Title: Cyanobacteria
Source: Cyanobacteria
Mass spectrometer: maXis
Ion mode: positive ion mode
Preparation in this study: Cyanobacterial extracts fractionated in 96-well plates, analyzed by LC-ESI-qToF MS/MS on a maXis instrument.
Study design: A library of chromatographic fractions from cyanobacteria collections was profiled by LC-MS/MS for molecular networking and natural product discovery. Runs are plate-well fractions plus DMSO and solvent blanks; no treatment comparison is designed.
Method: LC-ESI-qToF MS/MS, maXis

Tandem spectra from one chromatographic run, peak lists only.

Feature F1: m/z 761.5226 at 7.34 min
392.314 100
393.319 25
262.178 12
221.174 11
192.136 9
394.323 7
276.192 7
374.300 6
389.268 4
390.275 4
264.192 4
277.199 4
206.155 4
236.154 4
250.177 3
375.308 3
248.159 3
179.126 3
263.183 3
151.111 3
356.305 3
222.191 2
391.258 2
413.088 2
513.160 2
126.031 2
151.066 2
414.298 2
79.099 2
491.949 2
719.470 2
138.030 2
166.087 2
408.349 2
164.101 2
165.104 2

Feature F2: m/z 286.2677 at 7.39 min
284.155 100
220.936 36
268.301 28
180.155 23
125.872 22
169.837 21
253.209 21
278.910 21
284.307 20
113.093 19
147.975 19
282.128 19
254.138 18
266.139 18
138.988 16
197.132 16
271.230 16
235.213 15
158.996 15
188.052 15
204.077 15
229.197 15
217.193 15
125.132 14
252.128 13

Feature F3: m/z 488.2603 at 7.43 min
288.157 100
274.144 92
470.324 53
289.164 28
205.107 25
486.299 24
438.296 19
439.309 16
471.324 15
246.110 15
416.318 14
440.313 14
245.133 13
288.927 13
258.152 12
374.305 11
392.313 11
313.157 11
355.212 10
275.146 10
306.165 9
237.100 9
273.137 9
361.231 9
150.092 8
253.108 8
214.060 8
269.744 8
106.022 8
240.134 8
383.165 8
417.747 8
235.127 8
121.051 8
214.020 8
170.112 7

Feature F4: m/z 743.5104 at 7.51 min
374.303 100
375.305 23
392.314 18
262.180 11
377.261 8
393.323 7
332.188 7
524.209 7
470.318 7
741.386 7
138.084 7
394.293 7
680.005 7
243.166 7
318.133 7
378.882 7
546.028 7
741.831 7
235.134 6
392.225 6
636.988 6
446.179 6
593.344 6
333.229 6
374.356 6
672.470 6
207.119 6
346.176 6
373.963 6
395.238 6
509.372 6
541.342 6
417.110 6
455.198 6
459.185 6
369.165 5

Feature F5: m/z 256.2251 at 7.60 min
254.242 100
244.075 97
174.147 90
205.136 85
102.094 84
186.188 82
237.222 81
114.102 79
147.132 76
166.999 76
97.100 70
135.000 70
200.908 69
234.173 69
102.058 66
152.112 66
202.038 66
207.170 66
121.102 64
198.016 64
201.055 63
116.107 61
163.148 61
223.018 61
233.036 61
210.113 60
132.007 58
241.051 58
204.068 57

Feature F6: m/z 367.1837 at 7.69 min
365.268 100
155.067 12
365.205 11
286.316 11
213.057 10
321.746 9
154.048 9
325.217 8
307.697 8
364.883 8
183.104 7
178.937 7
137.055 7
272.195 7
307.145 7
253.092 7
325.250 7
159.836 7
304.237 7
95.085 6
167.048 6
172.114 6
331.123 6
345.215 6
187.110 6
326.218 6
138.065 6
228.060 6
293.207 6
228.189 6
235.101 6
177.124 6
250.154 6
181.081 5
237.113 5
201.038 5

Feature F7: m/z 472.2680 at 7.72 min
470.323 100
274.143 38
127.040 34
263.141 30
153.054 30
273.184 29
205.125 29
244.138 27
462.753 26
131.037 26
183.103 26
282.103 26
296.206 26
343.324 25
346.713 25
360.883 25
406.136 25
158.964 25
204.111 25
265.260 25
289.914 25
220.946 24
275.177 24
358.239 24
402.232 24
95.048 23
97.029 23
150.055 23
178.049 23
340.259 23
443.338 23
460.333 23
197.080 23
242.131 23
272.917 23
315.099 23

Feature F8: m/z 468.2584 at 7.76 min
466.536 100
182.079 73
136.072 26
169.068 22
335.240 22
221.154 20
436.303 20
137.081 18
334.239 18
138.089 17
367.232 17
350.230 17
181.082 16
466.301 14
222.151 13
235.137 13
183.084 13
270.172 11
359.698 11
153.064 11
139.091 10
465.263 10
379.262 10
324.185 9
180.169 9
465.327 9
109.102 9
185.066 9
236.127 9
353.169 9
422.864 9
293.193 9
408.285 9
299.117 9
359.223 9
91.061 8

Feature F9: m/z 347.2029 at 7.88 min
315.231 100
235.094 18
227.117 13
105.033 12
181.094 11
245.739 11
181.131 11
294.683 11
179.011 10
285.169 10
286.185 10
316.877 10
274.145 10
323.243 10
326.708 10
338.711 10
316.145 9
317.236 9
326.255 9
214.920 9
314.770 9
207.133 9
252.194 8
303.154 8
316.227 8
136.050 8
331.190 8
205.136 8
345.165 8
273.091 7
109.103 7
159.987 7
216.923 7
280.271 7

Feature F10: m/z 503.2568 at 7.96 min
501.375 100
375.247 18
405.250 15
261.114 15
226.950 12
500.341 12
389.204 11
191.111 11
196.072 10
327.284 10
135.056 10
203.100 10
236.142 10
320.138 10
392.193 10
264.201 10
425.150 10
223.135 9
395.210 9
258.113 9
335.063 9
339.214 9
399.120 9
447.364 9
388.203 9
500.539 9
323.812 8
133.100 8
183.866 8
253.070 8
287.145 8
337.197 8
358.099 8
216.104 8
227.144 8
276.204 8

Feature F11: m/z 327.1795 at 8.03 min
325.271 100
286.314 65
182.995 61
140.147 54
122.075 51
114.156 48
253.213 45
278.143 45
291.197 45
213.128 44
286.280 44
294.278 44
183.090 42
325.175 42
259.041 41
121.103 40
265.248 39
280.851 39
179.145 37
187.069 37
235.125 37
216.098 36
291.173 36
308.269 36
139.110 34
154.075 34
200.097 34
179.180 33
192.147 33
259.904 33
97.096 32
287.313 32
292.271 32
321.215 32
325.200 32

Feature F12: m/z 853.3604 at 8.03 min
226.962 100
567.328 89
568.312 80
411.186 78
493.271 78
683.359 71
581.329 70
751.425 67
307.184 61
751.898 61
397.183 60
287.166 58
612.966 58
566.880 57
710.410 57
725.585 57
745.000 55
343.184 54
400.217 54
533.187 54
501.262 53
524.119 53
219.131 52
440.802 52
791.514 52
295.146 51
495.284 51
555.275 51
655.393 51
300.931 49
406.141 49
717.263 49
363.232 48
437.217 48
449.877 48
851.536 48

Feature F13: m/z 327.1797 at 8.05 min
286.311 100
325.273 56
285.272 49
302.704 35
219.089 30
295.190 30
315.894 27
222.128 26
231.208 26
165.135 25
325.156 24
325.214 24
185.031 23
189.127 23
287.316 23
265.247 22
313.212 22
148.053 21
259.120 21
279.200 20
305.098 19

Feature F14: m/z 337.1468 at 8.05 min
223.095 100
111.007 44
135.076 22
137.060 17
237.110 11
181.084 9
79.046 9
191.100 9
238.116 9
321.329 8
138.061 8
295.152 8
224.101 8
139.155 8
107.047 8
143.997 8
156.000 7
225.125 7
243.927 7
334.237 7
135.116 7
154.053 7
327.018 7
139.038 7
148.085 7
237.143 7
252.878 7
95.081 6
192.111 6
231.211 6
277.086 6
119.083 6
194.130 6
277.172 6
111.115 6
121.074 6

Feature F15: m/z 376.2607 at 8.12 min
374.302 100
183.099 93
242.968 63
205.196 62
154.060 57
156.142 55
203.078 52
225.187 49
195.171 48
289.173 48
295.166 48
290.911 47
164.119 45
337.205 44
199.119 42
122.057 41
255.203 41
135.042 40
155.074 40
204.075 40
264.978 40
211.058 39
374.250 38
151.110 37
223.132 37

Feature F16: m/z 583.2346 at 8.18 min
173.022 100
326.217 100
202.067 97
110.035 95
504.243 93
451.196 90
581.087 90
220.929 87
280.888 85
252.116 83
510.258 83
99.081 82
183.106 82
179.036 80
226.953 80
242.934 80
376.323 80
314.859 78
145.105 75
328.160 75
190.089 73
213.160 73
580.381 73
295.054 72
431.271 72
229.147 70
438.312 70
450.321 70
554.319 70
253.138 67
261.861 67
267.189 67
388.228 67
124.048 65
309.168 65
376.296 65

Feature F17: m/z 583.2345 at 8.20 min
431.272 100
209.120 88
581.340 80
383.705 79
395.686 76
209.869 74
318.180 74
322.150 74
160.002 73
387.178 73
347.207 71
152.007 70
281.192 70
134.105 68
282.284 67
351.208 67
185.134 65
249.155 65
355.218 65
385.086 65
538.337 65
569.327 65
223.114 64
252.148 64
536.206 64
121.103 62
234.056 62
238.049 61
288.919 61
315.186 61
448.326 61
223.069 59
253.112 59
555.406 59
123.049 58
415.791 58

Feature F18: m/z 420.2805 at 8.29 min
402.333 100
249.207 90
290.205 75
264.198 63
403.345 62
278.207 58
250.211 47
195.064 40
220.169 36
206.160 35
351.203 35
279.216 34
154.062 30
309.137 30
375.356 30
377.248 30
325.239 29
237.105 27
418.147 27
267.221 26
369.873 26
339.181 26
166.090 25
179.109 25
218.916 25
229.171 25
394.325 25
365.183 24
372.196 24
150.031 23
230.003 23
138.058 23
161.097 23
181.084 23
197.024 23
207.133 23

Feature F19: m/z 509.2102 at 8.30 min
240.931 100
263.163 82
166.049 67
197.074 66
470.331 66
483.008 66
115.142 63
461.119 63
236.084 60
342.856 60
168.061 59
238.860 59
471.333 59
161.061 58
237.147 58
439.212 58
469.744 58
507.434 58
176.029 57
259.090 57
279.196 57
223.090 55
226.962 55
275.089 55
393.235 55
155.067 53
188.045 53
460.316 53
343.678 51
353.229 51
401.139 51
410.262 51
424.310 51
477.975 51
491.301 51
195.099 50

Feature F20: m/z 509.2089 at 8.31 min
374.287 100
507.384 83
286.216 81
239.124 72
189.990 69
393.259 68
507.310 68
219.184 67
237.146 67
278.210 65
385.121 64
439.148 64
172.054 63
251.879 63
256.262 63
506.346 63
226.947 60
248.050 60
249.091 60
500.487 60
169.099 59
171.048 59
384.215 59
199.051 58
270.317 58
176.082 57
209.163 57
410.205 57
454.125 57
325.100 56
175.148 54
195.098 54
221.177 54
431.295 54
463.310 54
187.037 53

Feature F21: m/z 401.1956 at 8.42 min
399.211 100
281.212 21
299.229 17
300.231 13
279.197 10
317.235 9
355.252 9
373.270 8
315.216 8
99.983 8
356.273 8
398.248 8
345.275 7
275.235 7
346.426 6
199.072 6
139.073 6
211.131 6
283.155 6
298.210 6
319.168 6
327.289 6
339.288 6
340.286 6
215.091 6
333.282 6
369.388 6
265.971 6
318.241 6
282.221 6
299.191 6
169.017 5
399.316 5
291.167 5
390.208 5

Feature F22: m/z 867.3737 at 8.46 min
765.439 100
581.325 80
683.357 73
766.444 45
309.166 45
411.198 35
595.346 34
779.461 29
493.271 29
479.262 24
596.354 23
684.361 22
167.109 21
583.330 20
697.373 19
295.155 19
412.205 18
678.387 18
793.465 18
397.181 18
780.448 16
351.213 15
623.336 13
507.300 13
582.342 13
677.382 13
537.303 12
553.266 12
794.474 11
207.097 11
519.330 11
163.106 11
475.259 11
287.192 11
795.489 11
645.400 10

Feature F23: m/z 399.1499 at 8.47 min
266.256 100
342.282 92
194.116 69
284.713 68
389.181 68
273.217 64
347.133 64
297.207 63
346.173 63
333.259 62
219.136 60
223.140 60
201.991 59
220.937 59
283.164 59
337.885 58
369.398 56
374.175 55
380.402 55
259.939 54
262.728 54
283.700 54
339.680 54
366.002 54
374.657 54
247.092 53
375.154 53
209.762 50
233.064 50
200.092 49
223.090 47
315.223 47
260.893 45
368.141 45
379.879 45
382.322 45

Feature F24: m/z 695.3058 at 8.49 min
367.188 100
369.202 27
368.192 26
165.067 12
253.087 11
371.198 9
371.156 9
153.032 8
370.194 8
659.294 7
255.084 6
618.308 6
379.118 5
364.127 5
693.351 5
275.154 5
353.221 5
183.100 5
291.159 4
381.225 4
430.155 4
433.098 4
677.283 4
138.058 4
221.138 4
234.122 4
288.937 4
651.428 4
237.111 4
350.891 4
595.367 4
693.409 4
85.956 4
123.935 4
352.215 4
391.186 4

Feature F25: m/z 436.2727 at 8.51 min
270.241 100
223.090 31
265.147 28
271.244 25
111.008 20
339.288 17
242.212 16
335.223 14
235.098 13
135.051 11
225.116 11
315.258 11
394.112 11
319.160 10
436.272 10
270.310 10
297.884 10
209.112 10
252.128 10
270.137 10
307.187 10
417.301 10
206.107 10
226.222 10
387.178 10
291.194 9
235.067 9
281.175 9
301.159 9
339.211 9
109.033 9
153.056 9
155.119 9
367.198 9
180.102 9
221.103 9

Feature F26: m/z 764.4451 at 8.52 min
436.341 100
437.343 38
270.244 23
351.213 15
163.111 7
305.209 7
438.347 7
137.059 6
271.249 6
437.009 6
353.232 6
220.175 5
242.208 5
237.111 5
369.199 5
214.182 5
321.743 5
330.714 5
359.034 5
164.114 4
351.286 4
153.052 4
164.083 4
433.223 4
447.260 4
208.134 4
291.071 4
430.006 4
501.280 4
149.099 4
233.040 4
631.116 4
329.803 4
352.215 4
363.119 4
321.111 4

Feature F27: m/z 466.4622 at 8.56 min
307.187 100
351.178 82
249.068 76
208.108 70
251.123 70
323.176 61
418.294 53
149.095 51
181.082 51
450.401 50
331.207 49
355.267 49
365.146 48
445.268 48
240.098 46
350.318 46
406.759 46
137.055 45
156.177 45
182.106 45
206.128 45
356.919 45
241.101 44
283.158 43
335.181 43
151.071 42
199.102 42
207.096 42
253.074 42
297.191 41
364.177 41
384.142 41
267.127 40
302.719 40
308.190 40
108.053 39

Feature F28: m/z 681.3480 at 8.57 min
353.231 100
351.215 83
352.216 28
237.109 26
354.242 19
153.052 17
207.140 16
137.059 16
149.094 14
353.655 11
122.070 11
178.129 10
197.978 10
163.108 9
572.990 9
239.117 9
161.021 9
206.127 9
288.913 9
234.117 8
569.356 8
113.960 8
223.096 8
456.350 8
139.040 8
358.940 8
678.440 8
311.040 8
346.244 8
369.207 8
467.543 8
401.235 7
594.373 7
617.824 7
650.384 7
678.479 7

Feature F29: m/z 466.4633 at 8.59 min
307.188 100
208.105 69
251.127 52
240.104 48
178.105 47
351.208 47
309.205 46
238.110 44
153.051 44
253.106 44
209.111 41
354.194 39
177.065 38
151.071 36
181.089 36
250.142 36
207.056 34
308.193 34
108.026 33
150.094 33
180.073 33
298.296 33
174.025 32
227.064 32
368.340 32
249.143 31
364.318 31
320.915 30
353.285 30
262.918 30
243.107 29
305.213 29
334.208 29
354.228 29
355.142 29
402.332 29

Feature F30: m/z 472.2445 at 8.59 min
455.343 100
314.704 85
290.959 70
239.161 66
268.954 63
155.087 62
213.805 62
342.134 62
281.826 56
336.940 52
357.200 52
303.141 49
330.189 49
424.249 49
454.371 49
360.886 35

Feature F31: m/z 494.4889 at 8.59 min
197.078 100
492.369 63
177.097 62
329.178 59
242.292 56
226.956 55
288.928 53
491.411 52
270.311 48
198.123 47
181.086 46
209.042 46
397.168 46
407.678 46
450.152 45
225.104 44
351.204 44
137.062 43
156.819 43
295.122 43
461.342 42
253.150 41
306.135 41
291.169 40
445.314 40
492.939 40
209.068 39
211.096 39
239.161 39
395.247 39
464.256 39
197.052 38
267.162 38
271.270 38
388.871 38
436.348 38

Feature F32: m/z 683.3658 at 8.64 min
353.229 100
351.214 35
149.096 32
354.237 13
137.059 13
456.354 13
237.108 12
681.369 10
213.160 10
122.075 8
111.006 8
352.217 8
136.090 7
153.058 7
164.121 7
457.344 7
656.380 7
423.221 7
551.329 7
369.216 7
138.033 7
210.091 7
150.102 7
538.739 7
485.329 7
608.221 7
206.131 6
238.116 6
239.118 6
377.188 6
486.869 6
164.081 6
364.853 6
591.422 6
596.442 6
456.495 6

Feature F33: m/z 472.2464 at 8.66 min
433.315 100
407.285 81
249.117 70
425.406 70
153.057 66
361.876 66
109.062 64
368.069 64
421.173 64
165.092 63
218.940 63
268.038 61
319.267 61
445.356 61
470.275 60
287.109 59
124.108 57
195.113 57
303.124 57
369.140 57
301.201 56
315.188 56
333.158 51
303.235 50
314.259 50
401.798 50
469.154 50

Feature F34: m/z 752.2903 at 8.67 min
709.382 100
710.388 30
712.376 30
711.373 16
456.344 13
693.348 9
290.077 9
281.259 8
750.502 8
253.052 8
457.340 8
522.235 8
305.210 7
749.499 7
427.114 7
257.149 7
583.373 7
414.287 6
691.423 6
750.366 6
270.232 6
367.245 6
491.204 6
603.285 6
178.073 6
353.229 6
358.096 6
694.325 6
149.092 6
252.084 6
444.168 6
476.263 6
140.077 6
275.125 6
351.216 6
354.225 6

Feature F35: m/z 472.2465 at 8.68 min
289.911 100
421.001 82
391.797 80
469.361 80
390.341 77
429.293 73
434.185 73
174.990 72
368.252 70
429.821 70
183.038 67
433.310 67
203.183 65
442.191 65
456.342 65
107.082 63
186.205 63
470.314 60
279.200 58
359.110 58
431.159 58

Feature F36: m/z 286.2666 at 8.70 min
284.294 100
268.302 31
145.846 20
220.932 18
173.131 17
226.114 17
145.129 17
146.111 16
237.128 16
170.019 16
195.079 16
250.161 16
276.854 16
217.869 15
275.023 14
98.974 14
239.165 14
139.888 14
159.133 14
111.119 13
269.108 13
236.868 12

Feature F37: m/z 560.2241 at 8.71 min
306.204 100
426.260 23
461.228 19
460.221 19
307.208 15
260.204 9
279.213 9
278.212 8
462.226 8
427.256 7
349.227 7
237.116 6
463.226 6
524.332 6
558.388 6
165.066 6
479.301 6
301.242 6
212.046 6
249.161 6
273.142 6
411.229 6
444.244 6
143.046 6
189.048 6
395.249 5
404.254 5
426.194 5
221.133 5
261.202 5
277.102 5
363.187 5
165.017 5
192.848 5
158.974 5
169.066 5

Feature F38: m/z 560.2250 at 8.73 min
306.206 100
307.208 23
426.262 17
461.225 11
460.221 7
277.098 6
524.337 5
278.210 5
288.922 5
462.219 4
427.264 4
463.226 3
189.055 3
305.734 2
462.269 2
525.321 2
220.941 2
375.212 2
279.093 2
424.242 2
394.228 2
442.251 2
289.932 2
351.216 2
260.202 2
425.241 2
280.199 2
287.130 2
514.988 2
337.213 2
338.248 2
491.332 2
158.120 2
187.050 2
261.327 2
316.174 2

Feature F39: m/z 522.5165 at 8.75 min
456.342 100
458.347 34
262.177 29
178.102 22
271.316 20
281.172 20
389.413 19
259.173 19
353.128 19
403.702 19
309.191 18
336.256 18
388.856 18
485.373 18
119.009 18
474.436 18
122.103 17
177.126 17
295.122 17
403.075 17
424.864 17
442.283 17
279.173 16
304.244 16
520.562 16
505.414 16
270.307 15
368.195 15
520.390 15
374.306 15
457.346 12
520.245 11

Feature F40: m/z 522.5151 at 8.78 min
456.346 100
457.342 56
519.310 49
270.328 32
441.145 30
252.875 29
262.177 29
158.065 28
268.188 26
405.973 26
307.145 26
519.786 26
266.168 25
321.176 25
420.221 25
306.922 25
231.221 24
147.079 24
324.142 24
366.269 24
451.479 24
505.352 24
396.878 23
405.844 23
506.426 23
255.200 22
270.282 22
133.070 21
327.134 21
517.027 21
216.095 20
405.203 20
454.252 20
481.326 20
178.091 20
184.886 16
